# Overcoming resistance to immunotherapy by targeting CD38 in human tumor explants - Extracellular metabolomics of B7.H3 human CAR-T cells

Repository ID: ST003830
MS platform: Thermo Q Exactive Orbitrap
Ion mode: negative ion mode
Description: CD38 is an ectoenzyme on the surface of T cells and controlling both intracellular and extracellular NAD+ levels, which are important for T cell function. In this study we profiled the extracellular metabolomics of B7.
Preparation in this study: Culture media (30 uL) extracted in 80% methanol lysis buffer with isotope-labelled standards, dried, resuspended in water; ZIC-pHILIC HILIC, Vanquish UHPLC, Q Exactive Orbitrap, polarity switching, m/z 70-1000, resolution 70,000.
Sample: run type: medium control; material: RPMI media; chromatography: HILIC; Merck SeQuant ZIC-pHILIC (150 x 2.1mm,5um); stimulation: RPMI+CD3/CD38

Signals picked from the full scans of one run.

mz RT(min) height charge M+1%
140.035 5.31 3.3e5 - -
285.025 5.31 2.8e5 - -
110.024 5.33 1.3e6 - -
360.065 5.33 6.1e5 - -
263.051 5.33 3.7e5 - -
214.108 5.35 2.9e5 - -
103.040 5.37 2.3e6 1 7
216.087 5.37 1.5e6 - -
98.025 5.37 1.3e6 - -
123.902 5.37 3.7e5 - -
507.202 5.37 2.9e5 - -
132.056 5.39 7.2e5 - -
163.062 5.39 5.2e5 - -
118.041 5.39 4.5e5 - -
120.057 5.39 4.1e5 - -
260.049 5.39 4.1e5 - -
152.035 5.39 3.7e5 - -
217.035 5.39 3.4e5 - -
189.057 5.41 9.3e5 - -
173.026 5.41 5.8e5 - -
207.077 5.41 3.8e5 - -
84.045 5.41 3.4e5 - -
232.924 5.43 1.9e6 - -
217.052 5.43 1.4e6 - -
154.947 5.43 1.2e6 - -
111.008 5.43 1.1e6 - -
463.035 5.43 5.8e5 - -
145.051 5.43 5.4e5 - -
130.069 5.43 5.0e5 - -
274.073 5.43 3.8e5 - -
122.036 5.43 3.7e5 - -
332.079 5.43 3.6e5 - -
156.066 5.43 3.5e5 - -
265.057 5.43 3.2e5 - -
142.051 5.45 1.5e6 - -
278.124 5.45 1.2e6 - -
257.030 5.45 1.1e6 - -
250.007 5.45 9.5e5 - -
183.006 5.45 8.6e5 - -
327.984 5.45 6.8e5 - -
165.040 5.45 6.6e5 - -
99.009 5.45 5.8e5 - -
218.067 5.45 5.4e5 - -
215.082 5.45 5.3e5 - -
288.108 5.45 4.8e5 - -
150.023 5.45 4.6e5 - -
301.072 5.45 4.6e5 - -
390.157 5.45 4.3e5 - -
232.134 5.45 3.5e5 - -
264.026 5.45 3.2e5 - -
317.101 5.45 3.0e5 - -
236.033 5.45 2.9e5 - -
197.056 5.45 2.9e5 - -
299.041 5.45 2.8e5 - -
356.079 5.45 2.8e5 - -
146.046 5.47 2.9e6 - -
302.068 5.47 1.9e6 1 20
328.980 5.47 1.7e6 1 13
130.126 5.47 1.2e6 - -
131.092 5.47 1.1e6 - -
448.162 5.47 8.6e5 - -
130.104 5.47 7.4e5 - -
190.051 5.47 4.9e5 - -
236.105 5.47 4.9e5 - -
289.056 5.47 4.2e5 - -
221.154 5.47 3.3e5 - -
185.003 5.47 3.2e5 - -
347.042 5.49 4.0e5 - -
188.078 5.49 3.4e5 - -
132.868 5.49 3.0e5 - -
103.015 5.50 1.7e6 - -
238.127 5.50 4.5e5 - -
289.155 5.50 3.2e5 - -
321.063 5.50 2.7e5 - -
131.084 5.52 2.5e6 - -
263.022 5.52 2.5e6 - -
170.079 5.52 1.4e6 - -
158.082 5.52 1.3e6 - -
224.092 5.52 1.1e6 - -
247.045 5.52 7.4e5 - -
256.046 5.52 4.9e5 - -
103.999 5.52 4.2e5 - -
357.046 5.52 3.9e5 - -
188.092 5.52 3.6e5 - -
355.136 5.52 2.8e5 - -
125.996 5.52 2.7e5 - -
463.072 5.54 4.4e5 - -
169.098 5.54 4.1e5 - -
180.103 5.54 4.0e5 - -
228.098 5.54 3.2e5 - -
244.063 5.56 1.6e6 1 13
130.047 5.56 1.2e6 - -
283.163 5.56 1.0e6 - -
136.101 5.56 9.2e5 - -
130.098 5.58 7.6e5 - -
225.051 5.58 4.0e5 - -
130.103 5.60 8.2e5 - -
127.004 5.60 4.1e5 - -
327.996 5.60 3.2e5 - -
276.044 5.62 3.1e5 - -
142.087 5.62 2.9e5 - -
237.124 5.64 2.2e6 - -
198.150 5.64 2.1e6 - -
333.091 5.66 9.7e5 1 17
353.049 5.66 8.8e5 - -
242.139 5.66 8.2e5 - -
162.960 5.66 4.4e5 - -
124.040 5.66 4.2e5 - -
116.035 5.66 3.8e5 - -
96.970 5.66 3.7e5 - -
100.985 5.68 1.3e6 - -
122.967 5.68 5.0e5 - -
233.083 5.68 3.0e5 - -
135.066 5.70 2.8e5 - -
174.077 5.72 3.0e5 - -
107.036 5.73 2.9e6 - -
135.056 5.73 1.5e6 - -
132.056 5.73 1.2e6 - -
109.040 5.73 9.9e5 - -
148.051 5.73 9.6e5 - -
131.036 5.73 9.6e5 - -
122.036 5.73 8.7e5 - -
121.052 5.73 7.9e5 - -
136.051 5.73 7.0e5 - -
163.062 5.73 6.8e5 - -
133.052 5.73 6.7e5 - -
171.067 5.73 5.6e5 - -
159.067 5.73 4.9e5 - -
134.036 5.73 4.8e5 - -
202.073 5.73 4.8e5 - -
124.051 5.73 3.8e5 - -
150.067 5.73 3.4e5 - -
162.067 5.73 3.4e5 - -
169.061 5.73 3.0e5 - -
147.067 5.73 2.9e5 - -
200.061 5.77 4.3e5 - -
201.057 5.81 1.8e6 - -
310.096 5.81 6.8e5 - -
89.021 5.85 1.1e6 - -
156.103 5.87 5.4e5 - -
256.028 5.89 4.2e5 - -
107.036 5.91 1.8e6 - -
130.095 5.91 1.1e6 - -
130.047 5.91 8.4e5 - -
170.079 5.91 8.0e5 - -
136.051 5.91 6.7e5 - -
130.078 5.91 6.2e5 - -
261.078 5.91 5.6e5 - -
409.025 5.91 4.1e5 - -
95.025 5.91 3.1e5 - -
130.080 5.93 1.9e6 - -
323.061 5.93 7.5e5 - -
160.061 5.93 5.4e5 - -
242.101 5.93 4.5e5 - -
170.997 5.93 4.5e5 - -
194.905 5.93 3.9e5 - -
199.072 5.94 5.4e5 - -
307.056 5.94 5.3e5 - -
237.005 5.94 4.0e5 - -
336.898 5.94 3.1e5 - -
131.092 5.96 9.3e5 - -
232.924 5.96 8.3e5 - -
130.097 5.96 6.3e5 - -
130.076 5.96 6.2e5 - -
130.070 5.96 6.1e5 - -
192.001 5.96 4.2e5 - -
301.056 5.96 2.8e5 - -
130.094 5.98 2.1e6 - -
131.036 5.98 1.7e6 - -
122.036 5.98 1.7e6 - -
245.047 5.98 1.6e6 - -
132.056 5.98 1.5e6 - -
106.041 5.98 1.3e6 - -
148.051 5.98 1.2e6 - -
132.094 5.98 1.1e6 - -
130.079 5.98 1.1e6 - -
130.127 5.98 1.1e6 - -
121.052 5.98 8.2e5 - -
145.052 5.98 7.2e5 - -
175.062 5.98 7.0e5 - -
134.036 5.98 6.9e5 - -
157.051 5.98 5.6e5 - -
136.101 5.98 5.5e5 - -
201.040 5.98 5.5e5 - -
118.041 5.98 5.2e5 - -
267.073 5.98 4.6e5 - -
189.078 5.98 4.5e5 - -
171.067 5.98 4.3e5 - -
105.046 5.98 4.2e5 - -
255.062 5.98 4.0e5 - -
120.057 5.98 3.9e5 - -
231.050 5.98 3.7e5 - -
159.030 5.98 3.6e5 - -
243.067 5.98 3.5e5 - -
298.989 5.98 3.5e5 - -
125.035 5.98 3.1e5 - -
198.078 5.98 3.1e5 - -
351.019 5.98 3.1e5 - -
179.056 5.98 3.0e5 - -
229.082 6.00 1.7e6 1 18
294.993 6.00 1.0e6 - -
98.025 6.00 7.7e5 - -
130.104 6.00 6.5e5 - -
287.989 6.00 5.5e5 - -
154.051 6.00 5.0e5 - -
289.985 6.00 2.8e5 - -
288.985 6.02 1.8e6 - -
116.071 6.02 1.8e6 - -
226.996 6.02 1.7e6 - -
172.025 6.02 1.3e6 - -
178.072 6.02 9.1e5 - -
198.040 6.02 8.8e5 - -
128.072 6.02 7.9e5 - -
130.072 6.02 6.4e5 - -
372.970 6.02 5.2e5 - -
206.067 6.02 5.0e5 - -
344.976 6.02 5.0e5 - -
269.050 6.02 4.5e5 - -
176.092 6.02 4.5e5 - -
215.067 6.02 3.3e5 - -
347.027 6.02 3.0e5 - -
129.056 6.02 2.9e5 - -
390.067 6.02 2.8e5 - -
129.019 6.04 2.0e6 - -
261.061 6.04 7.1e5 - -
507.202 6.04 3.5e5 - -
367.068 6.04 3.0e5 - -
213.040 6.04 2.9e5 - -
293.996 6.04 2.7e5 - -
173.009 6.06 2.5e6 - -
228.993 6.06 4.9e5 - -
366.963 6.06 4.6e5 - -
189.004 6.06 3.6e5 - -
337.041 6.08 1.3e6 - -
269.978 6.08 1.0e6 - -
348.952 6.08 5.7e5 - -
130.128 6.08 5.0e5 - -
89.002 6.08 3.3e5 - -
169.014 6.08 3.0e5 - -
187.048 6.10 2.2e6 - -
262.097 6.10 1.3e6 - -
71.014 6.10 7.7e5 - -
187.032 6.10 7.7e5 - -
403.068 6.10 6.2e5 - -
327.100 6.10 5.5e5 - -
271.975 6.10 3.7e5 - -
156.963 6.10 2.9e5 - -
166.080 6.10 2.9e5 - -
365.089 6.10 2.8e5 - -
89.022 6.12 1.0e6 - -
128.029 6.12 4.7e5 - -
191.019 6.14 1.9e6 - -
161.009 6.14 4.5e5 - -
390.981 6.14 2.9e5 - -
115.020 6.17 2.3e6 - -
364.052 6.17 9.9e5 1 19
301.020 6.17 5.3e5 - -
141.019 6.17 3.7e5 - -
112.988 6.17 3.6e5 - -
177.040 6.19 5.2e5 - -
307.067 6.19 3.5e5 - -
367.014 6.19 3.1e5 - -
281.150 6.19 2.8e5 - -
225.064 6.23 1.5e6 - -
128.030 6.23 6.5e5 - -
277.056 6.23 3.6e5 - -
322.040 6.25 3.8e5 - -
203.092 6.25 3.4e5 - -
187.048 6.27 2.1e6 - -
429.154 6.27 5.4e5 1 23
340.070 6.27 3.1e5 - -
187.033 6.29 1.2e6 - -
116.050 6.29 1.1e6 - -
354.107 6.29 1.0e6 1 18
385.025 6.29 7.3e5 - -
211.008 6.29 4.5e5 - -
142.066 6.29 3.8e5 - -
89.002 6.29 3.4e5 - -
129.019 6.31 2.6e6 - -
192.998 6.33 1.5e6 - -
107.036 6.33 1.2e6 - -
132.057 6.33 3.6e5 - -
89.047 6.33 3.2e5 - -
99.009 6.35 9.6e5 - -
319.077 6.35 6.7e5 - -
188.036 6.37 4.0e5 - -
190.035 6.37 3.9e5 - -
128.039 6.38 8.9e5 - -
129.032 6.38 5.7e5 - -
257.077 6.38 4.3e5 - -
304.056 6.38 2.8e5 - -
201.088 6.40 5.9e5 - -
158.061 6.40 4.4e5 - -
163.025 6.40 4.3e5 - -
150.017 6.42 2.6e6 - -
307.047 6.42 2.1e6 - -
261.042 6.42 1.7e6 - -
246.066 6.42 1.6e6 - -
275.057 6.42 1.4e6 - -
128.040 6.42 1.2e6 - -
128.030 6.42 1.1e6 - -
114.024 6.42 9.3e5 - -
233.030 6.42 9.2e5 - -
302.000 6.42 8.9e5 1 33
133.031 6.42 7.3e5 - -
359.079 6.42 7.2e5 1 18
100.040 6.42 6.5e5 - -
243.031 6.42 6.5e5 - -
285.085 6.42 4.4e5 - -
299.068 6.42 4.3e5 - -
288.052 6.42 4.0e5 - -
149.043 6.42 3.8e5 - -
260.045 6.42 3.8e5 - -
349.058 6.42 3.4e5 - -
274.061 6.42 3.4e5 - -
233.047 6.42 3.3e5 - -
165.991 6.42 3.1e5 - -
188.049 6.44 5.8e5 - -
230.047 6.44 2.8e5 - -
131.036 6.46 2.2e6 - -
132.056 6.46 1.7e6 - -
148.051 6.46 1.7e6 - -
307.112 6.46 1.5e6 - -
122.036 6.46 1.4e6 - -
245.047 6.46 1.3e6 - -
109.040 6.46 1.3e6 - -
136.051 6.46 1.2e6 - -
145.052 6.46 9.7e5 - -
134.036 6.46 8.7e5 - -
133.052 6.46 8.5e5 - -
106.041 6.46 8.0e5 - -
175.062 6.46 7.9e5 - -
171.067 6.46 7.3e5 - -
353.049 6.46 6.7e5 - -
163.062 6.46 6.6e5 - -
159.067 6.46 6.3e5 - -
124.051 6.46 6.1e5 - -
333.091 6.46 5.5e5 - -
152.046 6.46 5.4e5 - -
166.062 6.46 5.2e5 - -
203.036 6.46 4.9e5 - -
135.031 6.46 4.9e5 - -
135.056 6.46 4.9e5 - -
179.057 6.46 4.8e5 - -
120.056 6.46 4.5e5 - -
298.989 6.46 4.4e5 - -
192.066 6.46 4.1e5 - -
121.041 6.46 3.7e5 - -
125.035 6.46 3.4e5 - -
95.025 6.46 3.3e5 - -
113.035 6.46 3.3e5 - -
192.048 6.46 3.2e5 - -
155.046 6.46 3.1e5 - -
127.051 6.46 3.1e5 - -
154.062 6.46 3.1e5 - -
187.061 6.46 2.9e5 - -
187.049 6.48 1.7e6 - -
225.024 6.48 1.2e6 - -
283.068 6.48 3.6e5 - -
121.050 6.50 2.8e6 1 7
279.059 6.50 2.8e6 1 11
155.001 6.50 1.4e6 - -
187.050 6.50 7.9e5 - -
323.041 6.50 5.6e5 - -
251.094 6.50 5.0e5 - -
224.028 6.50 4.2e5 - -
301.041 6.50 3.1e5 - -
147.047 6.52 5.9e5 - -
128.041 6.52 5.1e5 - -
219.077 6.52 4.1e5 - -
232.020 6.52 3.5e5 - -
293.068 6.52 3.0e5 - -
242.078 6.54 2.8e6 1 11
128.031 6.54 9.4e5 - -
89.027 6.54 8.7e5 - -
127.996 6.54 2.8e5 - -
221.012 6.62 2.9e6 - -
115.020 6.62 1.8e6 - -
270.101 6.62 5.0e5 - -
159.015 6.62 3.6e5 - -
107.036 6.65 2.0e6 - -
131.036 6.65 1.1e6 - -
122.036 6.65 5.8e5 - -
245.047 6.65 5.7e5 - -
202.119 6.65 4.7e5 - -
171.067 6.65 3.9e5 - -
157.051 6.65 2.8e5 - -
90.028 6.71 1.8e6 - -
131.090 6.83 1.5e6 - -
107.036 6.83 1.2e6 - -
131.036 6.83 5.2e5 - -
122.036 6.83 3.6e5 - -
148.051 6.83 3.6e5 - -
306.057 6.83 3.5e5 - -
153.030 6.83 3.2e5 - -
132.056 6.83 3.2e5 - -
99.006 6.89 7.1e5 - -
277.073 6.89 5.8e5 - -
333.091 6.89 3.8e5 - -
155.001 6.91 1.3e6 - -
